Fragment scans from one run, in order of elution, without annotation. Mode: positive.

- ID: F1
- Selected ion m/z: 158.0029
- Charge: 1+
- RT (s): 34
m/e	relative abundance
130.017	8
125.003	100
106.992	50
102.022	4
97.008	43
78.997	9
//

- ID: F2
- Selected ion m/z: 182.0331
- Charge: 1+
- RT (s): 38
m/e	relative abundance
159.017	11
141.006	11
136.001	94
117.991	100
99.980	9
//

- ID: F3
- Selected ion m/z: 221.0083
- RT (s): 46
m/e	relative abundance
221.008	5
202.997	9
197.992	95
192.949	3
179.981	100
174.938	3
118.035	14
100.024	44
82.014	10
//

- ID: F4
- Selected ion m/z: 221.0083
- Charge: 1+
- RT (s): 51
m/e	relative abundance
221.008	5
202.997	8
197.992	100
192.948	3
179.981	93
118.035	12
100.024	36
82.014	9
//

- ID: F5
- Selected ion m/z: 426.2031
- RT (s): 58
m/e	relative abundance
409.126	5
408.143	3
408.098	5
390.085	4
363.119	3
247.124	7
246.121	45
245.117	100
244.114	73
243.111	16
228.110	14
227.107	28
226.104	24
225.100	5
200.088	5
199.112	4
199.084	5
198.108	4
184.093	7
183.088	10
182.085	4
//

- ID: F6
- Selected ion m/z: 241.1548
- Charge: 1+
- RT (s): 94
m/e	relative abundance
241.156	64
224.128	5
223.144	73
223.109	5
205.134	3
196.126	6
176.092	4
152.071	4
97.065	6
96.081	100
85.065	36
//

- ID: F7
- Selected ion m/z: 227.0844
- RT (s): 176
m/e	relative abundance
209.165	31
100.112	100
83.086	4
//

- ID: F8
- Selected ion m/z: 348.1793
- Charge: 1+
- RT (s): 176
m/e	relative abundance
348.181	100
331.154	10
330.173	5
313.092	3
289.131	5
288.126	37
287.143	29
286.160	1
285.098	2
284.142	1
267.087	2
259.127	2
244.137	3
244.074	2
243.134	11
243.070	3
242.151	3
242.122	4
241.118	11
213.095	2
200.084	2
199.080	7
198.077	8
187.080	2
186.077	9
185.073	6
118.088	3
117.085	3
//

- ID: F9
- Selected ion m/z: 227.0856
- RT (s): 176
m/e	relative abundance
209.165	30
100.112	100
83.086	4
//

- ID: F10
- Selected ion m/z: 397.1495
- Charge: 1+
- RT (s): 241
m/e	relative abundance
397.146	100
380.134	47
379.139	96
362.127	41
361.130	68
351.145	44
343.118	44
333.134	84
315.123	86
305.139	32
301.108	35
297.113	37
287.128	69
287.092	33
273.113	55
271.133	35
269.117	36
259.095	33
255.103	36
245.117	42
241.122	37
229.122	38
227.106	44
215.107	38
213.091	32
201.091	36
185.096	32
173.096	41
//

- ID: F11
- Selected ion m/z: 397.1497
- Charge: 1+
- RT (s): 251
m/e	relative abundance
397.145	100
380.135	17
379.139	45
362.127	16
361.130	37
351.145	21
343.118	19
333.134	36
319.119	19
315.159	15
315.123	34
297.112	17
291.127	16
287.128	29
273.112	21
271.133	16
269.118	24
259.134	18
245.117	17
241.123	18
227.107	26
201.091	15
199.111	16
189.090	18
185.096	15
157.101	16
137.060	15
109.065	15
//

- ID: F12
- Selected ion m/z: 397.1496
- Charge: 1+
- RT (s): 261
m/e	relative abundance
380.135	36
379.179	35
379.136	93
361.129	99
351.145	49
343.117	43
333.134	100
319.119	39
315.123	87
301.107	36
297.112	43
287.128	67
273.112	58
271.133	37
269.117	55
245.117	42
241.123	54
231.102	39
229.121	37
227.107	47
215.107	40
213.093	35
201.091	39
199.112	42
189.091	44
187.112	38
157.101	38
109.065	39
//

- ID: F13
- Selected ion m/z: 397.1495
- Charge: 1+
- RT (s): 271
m/e	relative abundance
379.136	100
362.128	39
361.166	45
361.128	96
351.143	46
343.152	39
343.117	46
333.134	86
319.119	38
315.159	55
315.123	99
305.138	45
297.112	41
291.123	40
287.128	70
273.112	59
269.117	60
255.103	44
245.117	52
241.123	41
231.102	38
229.123	37
227.108	44
215.108	41
199.112	39
189.091	39
187.112	39
173.096	43
//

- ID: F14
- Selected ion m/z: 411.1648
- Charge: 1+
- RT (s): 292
m/e	relative abundance
411.160	100
394.152	13
393.155	26
376.143	15
375.142	26
357.132	18
347.147	27
333.132	11
329.137	31
315.121	12
311.126	16
301.142	20
301.106	11
287.127	13
283.132	16
273.115	13
269.116	13
255.138	12
243.138	11
241.123	14
231.101	11
229.122	13
201.091	14
175.076	12
171.117	11
145.101	11
119.086	14
109.065	13
//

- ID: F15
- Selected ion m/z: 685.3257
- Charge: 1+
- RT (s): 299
m/e	relative abundance
685.327	100
667.258	6
627.323	24
569.314	10
396.752	4
229.122	5
95.866	4
//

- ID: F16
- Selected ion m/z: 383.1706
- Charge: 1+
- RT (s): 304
m/e	relative abundance
383.166	51
366.160	54
365.160	92
365.122	49
348.151	46
347.149	99
337.128	50
329.139	64
320.153	40
319.155	78
319.118	54
301.143	100
287.128	53
283.133	46
273.148	61
273.112	43
259.133	50
255.139	43
245.117	47
231.102	41
215.107	42
213.128	43
189.090	39
187.111	41
173.096	40
161.096	39
109.065	47
83.049	42
//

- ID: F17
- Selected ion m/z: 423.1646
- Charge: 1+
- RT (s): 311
m/e	relative abundance
423.159	100
405.195	21
405.151	48
387.189	22
387.138	27
377.161	21
359.149	39
341.175	18
341.139	36
331.154	18
327.123	18
313.143	31
299.128	21
297.148	19
295.133	22
285.149	20
257.117	19
253.122	17
227.106	17
225.128	19
175.075	17
163.076	17
135.080	19
123.081	17
119.086	20
109.065	24
105.070	17
95.049	18
//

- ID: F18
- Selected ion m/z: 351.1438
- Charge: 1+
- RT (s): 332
m/e	relative abundance
351.142	100
333.170	25
333.133	35
315.159	28
315.123	16
305.138	25
287.164	19
287.128	28
273.113	12
269.154	15
269.117	15
259.132	20
247.131	17
245.117	16
243.139	13
241.122	19
231.138	12
227.107	15
217.122	15
213.127	13
199.111	13
187.111	12
185.132	12
185.096	13
171.117	16
159.117	12
157.101	14
119.085	12
//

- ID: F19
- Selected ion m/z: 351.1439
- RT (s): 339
m/e	relative abundance
351.142	100
333.170	25
333.133	33
315.160	19
315.122	17
305.138	23
287.164	23
287.128	25
269.154	15
269.118	11
259.133	17
247.131	21
245.117	15
241.122	16
231.138	11
227.107	12
217.122	12
213.127	12
203.107	12
199.112	15
185.132	12
173.096	11
171.117	14
161.096	12
159.117	12
157.101	15
119.086	12
107.085	11
//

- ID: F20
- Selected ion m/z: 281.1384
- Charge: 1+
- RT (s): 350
m/e	relative abundance
281.136	100
263.164	21
263.128	37
245.154	10
245.117	19
235.133	25
221.117	20
217.123	25
203.107	22
193.122	10
189.127	14
181.086	8
179.106	10
177.091	10
175.112	19
171.117	10
161.096	16
153.091	12
147.117	9
135.080	9
133.101	15
131.085	9
123.080	10
119.086	14
109.065	10
107.085	10
93.070	10
85.065	13
//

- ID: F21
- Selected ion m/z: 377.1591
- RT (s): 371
m/e	relative abundance
377.157	100
359.186	12
359.148	22
341.173	8
341.140	8
331.154	13
313.180	9
313.144	15
299.128	6
295.169	6
295.133	6
285.148	11
271.133	8
267.138	10
253.122	6
239.165	6
229.122	6
225.128	6
187.112	7
183.116	6
171.117	7
167.143	8
157.101	7
135.080	6
129.055	9
123.080	7
107.086	8
83.049	7
//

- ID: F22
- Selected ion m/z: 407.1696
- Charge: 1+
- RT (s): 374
m/e	relative abundance
407.167	100
389.205	17
389.154	26
375.138	10
371.188	16
371.146	16
361.165	17
345.169	10
343.191	13
343.154	19
331.152	12
329.138	12
325.180	12
325.143	12
315.160	12
301.144	9
297.149	13
283.132	10
269.152	10
255.139	12
175.112	9
173.096	10
159.080	9
133.101	9
123.080	9
119.086	12
109.065	10
107.086	12
//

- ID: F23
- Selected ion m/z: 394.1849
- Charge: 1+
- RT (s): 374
m/e	relative abundance
377.198	40
377.159	100
360.148	33
359.182	42
359.148	70
349.164	51
331.154	92
317.175	33
313.180	37
313.143	74
303.159	41
289.144	36
285.149	61
271.133	49
267.138	34
257.155	38
243.138	43
229.122	40
215.108	36
189.091	33
171.117	39
161.096	39
157.101	35
145.101	36
135.080	36
133.101	34
119.086	40
107.086	40
//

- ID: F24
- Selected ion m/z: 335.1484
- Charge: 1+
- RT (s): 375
m/e	relative abundance
335.147	100
317.175	17
317.138	24
299.164	12
299.128	10
289.179	8
289.143	21
275.128	8
271.169	14
271.133	20
257.154	7
253.123	8
243.138	16
229.122	10
225.128	8
215.107	8
197.133	8
187.111	8
185.133	8
173.133	7
173.096	8
171.117	8
159.117	11
157.101	9
145.101	9
133.101	8
119.086	8
107.086	8
//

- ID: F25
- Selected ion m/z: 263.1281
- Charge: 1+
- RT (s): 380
m/e	relative abundance
263.126	100
245.154	8
245.117	16
235.133	21
217.123	75
203.106	10
199.112	13
193.122	12
189.127	23
179.070	8
175.112	17
173.133	7
171.117	12
161.133	9
161.096	6
157.101	8
151.075	52
147.117	9
145.101	6
135.080	21
133.101	7
133.065	12
131.085	6
121.065	23
119.086	9
105.070	18
93.070	8
83.049	11
//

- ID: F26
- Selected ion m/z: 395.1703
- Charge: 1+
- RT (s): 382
m/e	relative abundance
395.167	100
378.160	20
377.204	25
377.156	57
359.186	30
359.147	39
349.164	27
331.154	48
317.138	23
313.143	39
303.159	24
289.144	20
285.149	31
271.133	20
257.154	22
243.139	23
229.122	24
215.107	22
187.112	22
171.117	22
161.096	21
159.117	23
157.101	24
145.102	27
121.101	20
119.086	24
109.065	26
107.086	20
//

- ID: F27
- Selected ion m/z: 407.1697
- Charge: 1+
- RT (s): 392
m/e	relative abundance
407.167	100
389.201	22
389.152	20
375.139	10
371.189	11
371.146	13
361.163	10
343.191	11
343.154	17
329.175	9
325.180	14
325.143	9
315.160	10
301.143	10
297.149	16
283.169	10
269.153	9
255.138	9
241.122	9
171.117	9
159.117	9
157.101	11
123.081	11
119.086	13
109.065	11
107.086	13
95.049	11
93.070	9
//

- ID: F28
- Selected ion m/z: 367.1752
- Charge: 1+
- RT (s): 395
m/e	relative abundance
367.173	100
350.165	24
349.165	43
332.156	21
331.154	35
321.170	27
307.154	15
303.159	40
289.144	18
285.148	31
271.133	15
261.148	22
257.154	26
243.139	23
229.123	17
177.091	15
173.096	19
171.116	16
159.117	19
159.080	16
157.101	16
135.081	15
133.101	18
123.080	16
119.086	19
109.065	16
107.085	20
95.086	17
//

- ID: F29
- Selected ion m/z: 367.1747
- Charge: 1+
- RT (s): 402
m/e	relative abundance
367.172	100
350.165	17
349.201	14
349.164	25
332.157	14
331.190	14
331.154	21
321.170	15
303.159	24
289.143	13
285.148	20
271.133	12
261.149	12
257.153	15
243.137	15
229.123	12
201.127	13
171.117	12
159.117	13
157.101	13
135.080	11
133.101	11
123.080	11
119.086	14
109.065	13
107.086	14
95.086	14
95.049	11
//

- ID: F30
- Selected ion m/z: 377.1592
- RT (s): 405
m/e	relative abundance
377.157	100
359.186	18
359.148	21
345.131	8
341.175	14
341.137	8
331.190	9
331.154	14
317.175	7
315.157	8
313.180	13
313.143	12
295.169	8
285.148	7
271.168	6
257.153	6
225.128	7
197.132	7
187.112	7
185.133	6
171.117	7
159.117	6
135.080	6
123.080	7
119.086	7
109.065	8
107.086	7
95.086	7
//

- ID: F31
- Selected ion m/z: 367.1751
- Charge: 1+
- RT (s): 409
m/e	relative abundance
367.172	100
350.167	18
349.201	15
349.165	31
332.157	18
331.190	18
331.154	25
321.169	23
303.159	35
289.144	14
285.149	17
271.134	16
261.148	14
257.153	18
243.139	19
229.122	15
203.107	16
187.112	16
171.117	14
161.096	13
159.117	15
133.101	17
123.080	15
121.101	16
119.086	16
109.065	16
107.085	15
81.070	13
//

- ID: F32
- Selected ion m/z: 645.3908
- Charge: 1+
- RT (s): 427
m/e	relative abundance
645.392	49
613.366	21
519.321	9
518.313	39
517.308	91
516.304	100
515.298	51
485.285	13
473.322	9
472.316	9
469.254	6
457.294	13
456.290	21
455.286	8
441.272	7
425.269	18
424.264	25
423.263	12
410.249	9
409.248	13
397.279	10
396.272	13
395.267	19
394.262	17
393.259	6
364.250	10
363.243	6
350.232	6
//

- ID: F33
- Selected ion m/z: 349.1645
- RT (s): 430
m/e	relative abundance
349.162	100
331.190	26
331.154	32
313.180	15
313.143	18
303.159	27
289.143	12
287.163	10
285.185	15
285.149	26
257.154	16
243.138	13
229.123	11
225.129	10
197.133	10
185.133	9
173.096	11
171.117	12
161.096	9
159.117	14
157.101	13
145.101	11
123.081	10
121.101	10
119.086	12
109.065	10
107.086	10
105.070	10
//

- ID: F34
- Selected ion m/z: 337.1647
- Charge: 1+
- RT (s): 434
m/e	relative abundance
337.163	100
319.191	19
319.154	46
301.179	16
301.143	25
291.159	33
277.144	15
273.185	15
273.149	35
259.132	17
245.154	22
235.132	30
231.138	17
227.143	18
217.122	16
213.128	14
173.096	16
171.117	14
161.096	15
151.076	18
145.101	18
135.081	17
123.080	19
121.101	15
119.085	15
109.101	16
109.065	15
107.086	20
//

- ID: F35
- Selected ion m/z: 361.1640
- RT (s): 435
m/e	relative abundance
361.162	100
343.191	9
343.153	19
325.180	5
325.143	6
315.195	4
315.159	11
299.163	5
297.185	7
297.149	11
287.164	5
283.165	4
283.137	4
269.153	6
255.138	7
251.143	5
209.133	5
197.133	4
171.117	6
161.096	4
157.101	5
145.101	5
123.081	4
121.065	4
109.065	4
107.085	5
95.086	4
93.070	5
//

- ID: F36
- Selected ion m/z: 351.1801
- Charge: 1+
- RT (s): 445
m/e	relative abundance
351.178	100
333.207	14
333.169	37
315.195	12
315.159	20
305.175	18
293.137	12
287.164	31
273.149	14
269.153	16
259.170	16
255.138	10
245.154	13
241.159	12
185.132	11
177.091	11
171.117	11
163.112	10
161.096	11
159.117	10
145.101	12
133.101	11
123.080	13
121.101	12
119.086	14
109.101	11
107.086	16
95.085	10
//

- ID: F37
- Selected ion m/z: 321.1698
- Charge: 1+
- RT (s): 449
m/e	relative abundance
321.168	100
303.195	11
303.159	33
285.148	15
275.164	21
261.148	14
257.154	20
243.138	14
229.159	10
215.143	11
201.128	8
187.112	7
177.091	8
175.112	8
173.132	9
173.096	9
171.117	9
161.096	7
159.117	12
157.101	8
145.101	11
135.080	8
133.101	9
121.101	8
119.086	10
109.101	8
107.085	10
95.086	8
//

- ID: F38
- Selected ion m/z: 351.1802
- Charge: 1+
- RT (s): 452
m/e	relative abundance
351.178	100
333.206	19
333.169	40
315.196	15
315.159	26
305.175	20
293.137	24
291.159	15
287.164	38
273.149	12
269.153	18
259.170	18
245.154	17
187.111	14
185.132	13
177.091	13
171.117	13
159.117	19
157.101	16
145.102	13
133.101	15
123.080	16
121.101	15
119.086	14
109.101	15
109.065	14
107.085	17
95.086	13
//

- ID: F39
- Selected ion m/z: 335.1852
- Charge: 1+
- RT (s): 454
m/e	relative abundance
335.183	100
317.175	48
317.138	16
299.164	26
289.180	23
289.144	13
271.169	51
257.153	15
253.159	24
243.138	15
187.111	18
183.117	15
171.117	15
159.117	23
157.102	16
149.096	19
147.117	14
145.101	18
135.081	27
133.101	13
131.086	14
123.081	15
121.101	14
119.086	18
109.065	14
107.086	18
105.070	13
95.086	13
//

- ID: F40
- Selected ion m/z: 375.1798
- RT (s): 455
m/e	relative abundance
375.178	100
357.207	7
357.169	19
343.153	5
339.158	7
329.175	8
313.179	5
311.200	6
311.164	9
283.169	7
269.154	4
183.117	4
173.132	5
171.117	6
161.096	4
159.117	5
157.101	4
145.102	5
135.081	5
133.101	5
131.086	5
121.101	5
109.065	7
107.086	5
105.070	4
97.065	5
95.085	6
93.070	5
//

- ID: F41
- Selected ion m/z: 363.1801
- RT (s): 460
m/e	relative abundance
363.178	100
345.207	12
345.169	34
327.159	20
317.176	20
303.159	10
299.164	28
285.149	14
281.154	10
271.169	15
257.153	12
243.138	9
187.112	9
173.096	9
171.117	12
157.101	12
147.081	9
145.101	10
133.101	10
123.081	11
121.101	12
119.085	11
109.101	10
109.065	10
107.086	13
95.086	11
95.049	9
93.070	10
//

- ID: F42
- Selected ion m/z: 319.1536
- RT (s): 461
m/e	relative abundance
319.152	100
301.180	23
301.143	20
283.169	12
283.133	8
273.185	11
273.149	14
259.133	18
255.138	11
245.154	9
231.138	9
227.143	10
217.122	8
213.128	12
199.112	8
189.091	10
173.132	8
171.117	11
161.096	8
159.116	9
157.101	11
145.101	14
137.096	8
123.081	8
119.086	8
109.065	9
107.085	10
81.070	8
//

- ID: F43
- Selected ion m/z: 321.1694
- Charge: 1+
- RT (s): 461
m/e	relative abundance
321.168	100
303.196	10
303.159	25
285.185	7
285.149	11
275.164	12
261.148	11
257.154	16
243.139	8
215.143	8
201.127	10
197.132	7
191.107	6
187.112	6
175.112	7
173.133	9
171.117	8
159.117	8
157.101	7
145.101	8
133.101	9
123.080	8
119.086	9
109.101	7
109.065	8
107.086	8
95.086	9
93.070	6
//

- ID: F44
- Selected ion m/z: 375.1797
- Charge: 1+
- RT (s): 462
m/e	relative abundance
375.178	100
357.204	9
357.168	13
339.195	6
329.175	7
315.159	6
311.200	5
311.163	8
297.149	5
283.168	5
269.154	6
247.131	9
191.107	5
187.111	6
171.117	7
159.117	6
157.101	5
145.101	7
135.080	6
133.101	5
123.081	5
119.085	6
109.064	6
107.086	8
105.070	5
97.065	5
95.086	5
81.070	5
//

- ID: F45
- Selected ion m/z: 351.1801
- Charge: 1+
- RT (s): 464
m/e	relative abundance
351.178	100
333.206	18
333.169	34
316.163	14
315.195	14
315.159	25
305.174	26
293.136	24
287.164	25
273.149	14
269.154	13
259.170	15
245.154	14
185.132	13
173.133	11
171.117	12
145.102	17
133.101	13
123.080	15
121.101	15
119.086	12
109.101	13
107.086	16
105.070	12
95.086	12
95.049	13
93.070	12
81.070	12
//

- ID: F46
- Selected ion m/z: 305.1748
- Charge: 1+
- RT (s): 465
m/e	relative abundance
305.173	100
287.164	38
287.129	8
269.154	13
259.169	15
247.133	10
245.154	18
241.159	11
227.144	9
205.122	8
203.106	12
199.148	9
199.111	9
187.112	9
185.133	9
173.132	8
171.117	9
161.096	8
159.117	11
157.101	12
145.101	9
143.085	8
135.081	8
121.101	9
119.086	9
109.065	8
107.086	8
95.086	8
//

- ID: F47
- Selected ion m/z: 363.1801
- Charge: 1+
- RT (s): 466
m/e	relative abundance
363.178	100
345.207	12
345.169	31
331.152	7
327.159	18
317.175	18
303.159	8
299.164	20
285.148	12
281.154	11
271.169	15
257.154	16
199.112	8
187.112	8
183.117	8
173.133	8
171.117	10
161.096	8
159.117	11
157.101	11
151.076	8
145.101	12
133.101	10
123.080	8
121.101	8
119.085	10
109.065	10
95.049	8
//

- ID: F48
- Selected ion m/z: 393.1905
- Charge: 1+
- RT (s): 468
m/e	relative abundance
393.187	100
375.219	12
375.179	27
361.163	16
358.173	12
357.205	13
357.170	14
347.185	13
329.174	16
311.200	12
311.164	14
269.154	15
185.132	12
159.117	12
147.117	12
145.101	13
135.080	18
133.101	14
123.080	14
121.101	15
119.085	15
109.101	12
109.065	13
107.086	18
97.065	14
95.086	16
95.049	14
81.070	13
//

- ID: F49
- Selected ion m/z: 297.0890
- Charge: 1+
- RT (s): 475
m/e	relative abundance
297.087	100
280.163	24
279.159	29
261.150	19
237.146	20
234.157	20
233.154	21
219.138	22
197.096	19
187.112	20
173.096	24
169.102	23
161.096	23
159.117	34
145.101	24
143.086	26
135.080	19
131.086	19
123.080	23
121.101	25
119.086	27
109.101	19
109.065	21
107.086	33
105.070	26
97.065	17
93.070	25
81.070	21
//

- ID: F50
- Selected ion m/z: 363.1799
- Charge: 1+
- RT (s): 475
m/e	relative abundance
363.178	100
345.246	9
345.207	11
345.169	27
331.153	7
327.159	13
317.175	16
303.159	8
299.164	19
285.149	12
271.169	13
257.154	9
187.112	8
183.117	9
171.117	10
161.097	9
159.117	8
157.102	9
149.096	7
145.101	7
135.080	7
133.102	9
121.101	10
119.085	8
107.086	9
105.070	8
93.070	9
83.049	13
//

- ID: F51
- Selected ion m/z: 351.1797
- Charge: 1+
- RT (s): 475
m/e	relative abundance
351.178	100
334.173	16
333.206	13
333.169	40
319.154	17
316.162	13
315.196	16
315.159	31
305.175	26
293.135	30
287.164	32
273.149	19
269.154	14
259.169	16
245.153	18
185.132	13
173.132	18
171.117	13
159.117	15
145.101	15
133.101	17
123.080	22
121.101	17
119.086	13
109.101	17
109.065	15
107.086	17
93.070	14
//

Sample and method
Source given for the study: environmental samples
Instrument: Q Exactive
Run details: extract: PPL solid-phase extraction, methanol eluate; setting: dark incubation experiment; material: seawater dissolved organic matter extract
Dataset: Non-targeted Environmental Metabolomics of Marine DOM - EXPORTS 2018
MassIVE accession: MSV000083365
